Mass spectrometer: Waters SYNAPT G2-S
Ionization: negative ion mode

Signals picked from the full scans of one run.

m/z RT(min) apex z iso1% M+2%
216.910 0.76 6.3e4 - - -
218.905 0.76 4.8e3 - - -
260.874 0.76 3.3e3 - - -
276.847 0.76 2.0e3 - - -
134.895 0.76 1.3e3 - - -
191.020 0.85 8.0e5 1 5 -
111.009 0.85 4.1e5 - - -
167.021 0.85 2.2e5 - - -
173.009 0.85 4.9e4 - - -
129.019 0.85 3.8e4 1 6 -
147.030 0.85 6.9e3 - - -
130.999 0.85 6.6e3 - - -
154.999 0.85 5.2e3 - - -
268.996 0.85 4.3e3 - - -
205.035 0.85 4.0e3 - - -
125.024 0.85 3.1e3 - - -
286.970 0.90 1.1e4 - - -
456.809 0.90 6.3e3 - - -
358.841 0.90 3.9e3 - - -
330.843 0.90 3.5e3 - - -
247.839 0.90 3.3e3 - - -
190.966 0.90 2.5e3 - - -
389.769 0.90 2.2e3 - - -
478.791 0.90 2.1e3 - - -
264.055 0.90 1.9e3 - - -
243.062 0.90 1.8e3 - - -
576.757 0.90 1.4e3 - - -
254.856 0.90 1.2e3 - - -
151.887 0.90 1.1e3 - - -
194.961 0.90 1.1e3 - - -
310.968 0.98 2.0e4 1 9 -
405.027 0.98 1.8e4 - - -
430.918 0.98 6.1e3 - - -
435.957 0.98 6.0e3 - - -
524.977 0.98 3.2e3 - - -
363.880 0.98 3.1e3 - - -
341.898 0.98 3.0e3 - - -
457.939 0.98 1.9e3 - - -
270.829 0.98 1.2e3 - - -
253.919 0.98 1.1e3 - - -
251.903 0.98 1.1e3 - - -
168.890 0.98 9.8e2 - - -
180.913 0.98 9.7e2 - - -
275.900 0.98 8.6e2 - - -
332.951 1.04 1.1e4 - - -
427.010 1.04 5.1e3 - - -
452.900 1.04 3.8e3 - - -
348.924 1.04 2.8e3 - - -
354.932 1.04 2.5e3 - - -
188.987 1.04 2.2e3 - - -
151.026 1.04 2.2e3 - - -
199.941 1.04 1.5e3 - - -
213.002 1.04 1.1e3 - - -
228.941 1.04 1.0e3 - - -
292.959 1.04 9.3e2 - - -
474.882 1.04 8.6e2 - - -
370.906 1.04 8.5e2 - - -
128.035 1.10 3.2e3 - - -
188.057 1.10 1.6e3 - - -
280.989 1.10 1.6e3 - - -
248.968 1.10 1.3e3 - - -
222.992 1.18 1.6e4 - - -
189.040 1.18 9.2e3 - - -
204.981 1.18 5.9e3 - - -
302.051 1.18 4.6e3 - - -
342.044 1.18 4.3e3 - - -
180.066 1.18 3.9e3 1 15 -
365.134 1.18 1.9e3 - - -
260.023 1.24 4.4e4 - - -
227.997 1.24 5.1e3 1 11 -
214.018 1.24 3.8e3 - - -
117.019 1.24 2.9e3 - - -
190.965 1.24 2.3e3 - - -
176.980 1.24 1.6e3 - - -
192.981 1.31 1.2e4 - - -
263.023 1.31 8.2e3 1 9 -
267.096 1.31 1.2e3 - - -
245.114 1.31 1.1e3 - - -
186.929 1.37 1.3e3 - - -
205.034 1.37 1.2e3 - - -
254.916 1.37 9.4e2 - - -
232.028 1.45 2.4e4 - - -
188.002 1.45 1.6e4 1 5 -
167.034 1.45 3.9e3 - - -
324.071 1.45 2.9e3 - - -
152.072 1.45 2.5e3 - - -
103.040 1.45 2.2e3 - - -
188.986 1.45 2.2e3 - - -
328.045 1.45 1.8e3 1 23 -
161.045 1.45 1.6e3 - - -
229.069 1.45 1.3e3 - - -
365.048 1.45 1.2e3 - - -
267.073 1.45 1.1e3 - - -
232.998 1.45 1.0e3 - - -
171.027 1.45 9.4e2 - - -
182.046 1.51 1.1e4 1 12 -
138.056 1.51 6.7e3 - - -
180.052 1.51 5.9e3 - - -
142.051 1.51 5.1e3 - - -
144.066 1.51 3.4e3 - - -
234.990 1.51 9.0e2 - - -
210.038 1.51 8.8e2 - - -
215.103 1.57 8.9e3 - - -
319.066 1.57 6.7e3 - - -
204.981 1.57 4.8e3 - - -
230.049 1.57 4.2e3 1 20 -
163.061 1.57 1.2e3 - - -
383.118 1.64 1.8e4 - - -
219.077 1.64 3.5e3 - - -
174.956 1.64 2.0e3 - - -
451.104 1.64 1.6e3 - - -
112.985 1.64 1.0e3 - - -
382.100 1.70 2.7e3 - - -
265.032 1.70 1.5e3 - - -
246.044 1.70 1.5e3 - - -
161.986 1.78 4.6e4 - - -
197.045 1.78 1.2e4 - - -
310.114 1.78 7.7e3 - - -
263.022 1.78 5.1e3 - - -
309.110 1.78 4.2e3 - - -
147.066 1.78 3.4e3 - - -
141.019 1.78 2.8e3 - - -
164.072 1.78 2.4e3 - - -
138.031 1.78 1.6e3 - - -
227.997 1.84 1.1e4 - - -
232.975 1.84 1.0e4 - - -
245.114 1.84 7.5e3 - - -
220.976 1.84 3.6e3 - - -
117.055 1.84 3.0e3 - - -
173.081 1.84 2.1e3 - - -
185.043 1.84 1.7e3 - - -
144.066 1.84 1.6e3 - - -
353.144 1.84 1.5e3 - - -
301.055 1.84 1.2e3 - - -
206.996 1.92 1.7e5 - - -
274.002 1.92 8.7e4 - - -
233.012 1.92 1.7e4 - - -
377.144 1.92 1.2e4 1 19 -
249.007 1.92 7.7e3 - - -
168.030 1.92 6.6e3 - - -
137.024 1.92 6.4e3 - - -
379.063 1.92 4.4e3 - - -
131.035 1.92 4.2e3 - - -
153.019 1.92 3.7e3 - - -
161.045 1.92 3.1e3 - - -
127.040 1.92 2.8e3 - - -
161.081 1.92 2.7e3 - - -
355.066 1.92 2.3e3 - - -
145.061 1.92 2.2e3 - - -
443.113 1.92 1.2e3 - - -
246.991 1.98 4.6e4 - - -
261.006 1.98 3.7e4 1 10 -
303.071 1.98 3.6e4 - - -
218.996 1.98 2.4e4 - - -
343.066 1.98 1.8e4 - - -
167.034 1.98 1.5e4 1 8 -
227.103 1.98 1.2e4 - - -
125.024 1.98 5.0e3 - - -
193.035 1.98 2.7e3 - - -
217.108 1.98 1.7e3 - - -
153.055 1.98 1.4e3 - - -
233.102 1.98 1.3e3 - - -
258.007 1.98 1.2e3 - - -
194.045 2.04 4.5e5 - - -
375.128 2.04 3.9e5 1 14 -
150.056 2.04 1.3e5 - - -
361.149 2.04 6.8e4 1 16 -
258.991 2.04 5.6e4 - - -
230.996 2.04 3.9e4 - - -
267.097 2.04 1.6e4 - - -
204.981 2.04 1.5e4 - - -
341.085 2.04 9.5e3 - - -
179.034 2.04 8.3e3 - - -
169.014 2.04 6.0e3 - - -
151.040 2.04 5.5e3 - - -
291.017 2.04 5.0e3 - - -
417.174 2.04 4.2e3 - - -
148.040 2.04 3.5e3 - - -
111.009 2.04 3.2e3 - - -
277.037 2.04 2.6e3 - - -
162.022 2.04 2.4e3 - - -
292.085 2.04 1.7e3 - - -
415.123 2.04 1.6e3 - - -
393.135 2.04 1.5e3 - - -
429.101 2.04 1.3e3 - - -
301.129 2.04 1.0e3 - - -
395.154 2.04 9.3e2 - - -
188.986 2.12 4.8e5 - - -
121.029 2.12 1.7e5 - - -
109.029 2.12 6.6e4 - - -
181.050 2.12 5.3e4 - - -
144.045 2.12 2.3e4 1 13 -
363.164 2.12 9.2e3 1 21 -
285.145 2.12 8.1e3 - - -
119.050 2.12 7.9e3 - - -
249.037 2.12 6.4e3 - - -
157.050 2.12 5.7e3 - - -
305.032 2.12 5.7e3 - - -
137.061 2.12 5.7e3 - - -
128.035 2.12 4.2e3 - - -
379.159 2.12 1.9e3 - - -
307.121 2.12 1.8e3 - - -
465.101 2.12 1.4e3 - - -
373.077 2.12 1.3e3 - - -
341.145 2.12 1.2e3 - - -
230.012 2.18 9.9e4 - - -
201.113 2.18 1.1e4 - - -
252.087 2.18 7.5e3 - - -
199.097 2.18 6.5e3 - - -
211.060 2.18 5.1e3 - - -
293.123 2.18 4.0e3 - - -
303.144 2.18 3.3e3 - - -
445.206 2.18 2.4e3 1 21 -
108.045 2.18 2.0e3 - - -
401.144 2.18 1.9e3 - - -
431.152 2.18 1.3e3 - - -
267.085 2.18 1.1e3 - - -
169.086 2.18 1.1e3 - - -
405.174 2.18 1.0e3 - - -
172.991 2.26 5.7e5 - - -
289.001 2.26 1.5e4 - - -
227.997 2.26 1.3e4 - - -
359.133 2.26 1.3e4 1 17 -
255.088 2.26 1.1e4 - - -
357.118 2.26 9.6e3 1 23 -
369.081 2.26 9.0e3 - - -
175.024 2.26 8.0e3 1 9 -
220.061 2.26 5.7e3 - - -
160.040 2.26 5.1e3 - - -
259.118 2.26 3.1e3 - - -
429.136 2.26 2.2e3 - - -
427.120 2.26 1.5e3 - - -
439.122 2.26 1.3e3 - - -
287.149 2.26 8.7e2 - - -
345.154 2.31 1.7e5 1 14 -
245.012 2.31 1.3e5 - - -
218.996 2.31 4.9e4 - - -
401.180 2.31 2.5e4 1 24 -
377.144 2.31 1.7e4 1 18 -
371.097 2.31 1.6e4 1 22 -
240.981 2.31 1.1e4 - - -
161.024 2.31 1.0e4 - - -
151.040 2.31 9.4e3 - - -
415.159 2.31 7.0e3 - - -
399.165 2.31 6.6e3 - - -
393.080 2.31 6.1e3 1 19 -
165.055 2.31 5.2e3 - - -
399.126 2.31 4.5e3 - - -
320.117 2.31 3.6e3 - - -
135.045 2.31 2.6e3 - - -
163.040 2.31 2.6e3 - - -
381.139 2.31 2.6e3 - - -
355.103 2.31 2.3e3 - - -
443.190 2.31 2.2e3 1 27 -
403.160 2.31 1.9e3 1 27 -
409.153 2.31 1.8e3 - - -
574.155 2.31 1.6e3 - - -
431.226 2.31 1.5e3 - - -
469.168 2.31 1.4e3 - - -
261.133 2.31 1.4e3 - - -
212.002 2.39 2.4e6 - - -
263.103 2.39 6.8e5 - - -
178.051 2.39 6.8e5 1 8 -
145.062 2.39 1.7e5 - - -
273.007 2.39 1.0e4 - - -
250.072 2.39 7.3e3 - - -
399.092 2.39 3.3e3 - - -
306.101 2.39 1.6e3 - - -
287.023 2.45 1.8e5 - - -
241.119 2.45 8.8e4 - - -
275.023 2.45 1.4e4 - - -
373.113 2.45 1.1e4 1 15 -
309.106 2.45 5.9e3 - - -
193.049 2.45 5.8e3 - - -
395.094 2.45 4.5e3 - - -
195.066 2.45 4.0e3 - - -
289.037 2.45 3.6e3 - - -
295.129 2.45 3.6e3 - - -
335.134 2.45 3.5e3 - - -
447.222 2.45 1.8e3 - - -
331.093 2.45 1.0e3 - - -
235.059 2.45 9.3e2 - - -
197.081 2.45 9.1e2 - - -
371.134 2.51 9.3e3 - - -
107.050 2.51 7.3e3 - - -
230.013 2.51 6.4e3 - - -
419.190 2.51 3.9e3 - - -
471.185 2.51 1.3e3 - - -
213.077 2.51 1.3e3 - - -
371.099 2.59 1.3e4 - - -
193.035 2.59 4.0e3 - - -
179.071 2.59 3.4e3 - - -
215.092 2.59 2.7e3 - - -
335.153 2.59 2.1e3 - - -
383.045 2.59 1.1e3 - - -
245.139 2.59 9.7e2 - - -
201.113 2.65 4.6e4 - - -
242.013 2.65 3.8e4 - - -
343.139 2.65 1.1e4 1 20 -
269.101 2.65 9.3e3 - - -
403.196 2.65 6.7e3 - - -
243.033 2.65 5.7e3 - - -
190.051 2.65 5.2e3 - - -
347.135 2.65 4.1e3 - - -
341.123 2.65 3.1e3 - - -
237.074 2.65 1.6e3 - - -
376.233 2.65 8.9e2 - - -
203.002 2.73 1.7e5 - - -
345.155 2.73 9.3e4 1 14 -
350.088 2.73 2.1e4 1 20 -
413.142 2.73 1.0e4 1 17 -
239.090 2.73 1.0e4 - - -
218.997 2.73 9.7e3 - - -
157.087 2.73 6.8e3 - - -
349.150 2.73 5.5e3 - - -
418.074 2.73 5.2e3 - - -
372.069 2.73 2.9e3 - - -
221.080 2.73 1.3e3 - - -
571.145 2.73 1.3e3 - - -
331.122 2.79 1.0e5 - - -
243.123 2.79 4.3e3 - - -
543.045 2.79 3.6e3 - - -
363.130 2.79 2.8e3 - - -
385.112 2.79 1.7e3 - - -
467.150 2.79 1.3e3 - - -
203.129 2.79 1.2e3 - - -
427.197 2.87 3.4e4 1 21 -
113.025 2.87 1.3e4 - - -
245.049 2.87 1.1e4 - - -
173.082 2.87 4.6e3 - - -
495.184 2.87 1.8e3 - - -
421.172 2.87 9.9e2 - - -
187.008 2.93 3.9e6 - - -
107.050 2.93 2.3e5 1 5 -
308.118 2.93 9.8e2 - - -
373.114 2.98 5.0e3 - - -
254.995 2.98 2.7e3 - - -
227.129 2.98 1.6e3 - - -
195.065 2.98 1.3e3 - - -
557.060 3.06 4.5e4 - - -
255.135 3.06 2.7e4 - - -
165.056 3.06 2.1e4 - - -
375.129 3.06 9.7e3 1 18 -
145.062 3.06 8.4e3 - - -
447.222 3.06 5.0e3 1 23 -
429.211 3.06 4.3e3 1 33 -
397.111 3.06 3.7e3 - - -
368.081 3.06 3.7e3 - - -
381.028 3.06 3.4e3 - - -
403.196 3.06 3.3e3 - - -
281.114 3.06 3.0e3 - - -
601.025 3.06 3.0e3 - - -
383.134 3.06 2.5e3 - - -
477.103 3.06 1.3e3 - - -
431.227 3.12 8.9e3 1 26 -
459.150 3.12 5.5e3 - - -
481.132 3.12 1.7e3 - - -
171.103 3.12 1.4e3 - - -
239.090 3.20 9.3e3 - - -
219.124 3.20 3.3e3 - - -
357.118 3.20 2.0e3 - - -
397.150 3.20 1.7e3 - - -
429.138 3.20 1.2e3 - - -
349.149 3.20 1.1e3 - - -
212.002 3.26 6.4e3 - - -
347.170 3.26 6.2e3 - - -
587.070 3.26 4.2e3 1 30 -
259.028 3.26 3.8e3 - - -
333.136 3.26 1.5e3 - - -
399.149 3.26 1.5e3 - - -
609.051 3.26 1.3e3 - - -
445.171 3.26 1.1e3 - - -
265.106 3.26 1.1e3 - - -
381.116 3.26 1.1e3 - - -
363.164 3.34 5.8e4 1 15 -
431.151 3.34 7.9e3 - - -
439.159 3.34 6.9e3 - - -
267.134 3.34 3.7e3 - - -
403.159 3.34 2.7e3 1 28 -
441.174 3.34 1.3e3 - - -
285.133 3.34 1.2e3 - - -
245.048 3.45 9.5e4 - - -
361.149 3.45 6.5e3 - - -
453.173 3.45 3.4e3 - - -
449.200 3.45 1.9e3 - - -
411.126 3.45 1.2e3 - - -
153.092 3.45 1.1e3 - - -
385.148 3.45 9.5e2 - - -
497.200 3.45 9.1e2 - - -
385.185 3.53 4.0e3 - - -
425.180 3.53 3.1e3 - - -
219.063 3.53 3.1e3 1 12 -
269.138 3.53 1.1e3 - - -
347.170 3.59 1.0e4 - - -
387.201 3.59 5.1e3 1 17 -
197.082 3.59 3.0e3 - - -
245.139 3.59 2.1e3 - - -
415.157 3.59 1.5e3 - - -
455.188 3.59 1.2e3 - - -
207.063 3.67 4.9e3 - - -
